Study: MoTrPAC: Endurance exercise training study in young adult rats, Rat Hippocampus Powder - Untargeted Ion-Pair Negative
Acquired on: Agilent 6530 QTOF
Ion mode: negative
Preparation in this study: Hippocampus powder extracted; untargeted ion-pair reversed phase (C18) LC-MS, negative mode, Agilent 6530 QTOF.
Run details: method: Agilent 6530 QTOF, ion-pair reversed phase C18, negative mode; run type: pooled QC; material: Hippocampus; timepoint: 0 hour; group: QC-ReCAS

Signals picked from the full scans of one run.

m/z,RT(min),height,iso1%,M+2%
972.995,14.30,1.2e3,-,-
513.976,14.30,1.1e3,-,-
969.000,14.30,1.1e3,-,-
474.960,14.30,1.1e3,-,-
928.009,14.30,1.1e3,-,-
495.306,14.30,1.1e3,-,-
936.011,14.30,9.0e2,-,-
910.003,14.30,8.8e2,-,-
1171.030,14.32,1.8e3,-,-
987.016,14.32,1.1e3,-,-
571.837,14.34,3.4e3,-,-
980.993,14.34,3.0e3,-,-
327.187,14.34,2.5e3,-,-
1187.011,14.34,2.1e3,-,-
1084.015,14.34,2.1e3,80,-
1152.026,14.34,2.0e3,-,-
1193.010,14.34,1.9e3,101,91
1054.016,14.34,1.9e3,-,-
1167.014,14.34,1.9e3,-,-
1100.024,14.34,1.9e3,-,-
1115.009,14.34,1.9e3,-,-
1178.028,14.34,1.8e3,-,-
1190.026,14.34,1.7e3,-,-
1028.011,14.34,1.7e3,-,-
1128.019,14.34,1.6e3,111,-
1006.013,14.34,1.6e3,-,-
1095.013,14.34,1.6e3,-,-
1071.004,14.34,1.6e3,-,-
498.280,14.34,1.5e3,-,-
1068.017,14.34,1.5e3,-,-
1030.012,14.34,1.5e3,-,-
1010.008,14.34,1.5e3,-,-
1103.010,14.34,1.5e3,-,-
1151.019,14.34,1.5e3,-,-
1041.002,14.34,1.5e3,-,-
542.301,14.34,1.5e3,-,-
997.005,14.34,1.4e3,-,-
954.009,14.34,1.4e3,93,-
392.278,14.34,1.1e3,-,-
936.997,14.34,1.1e3,-,-
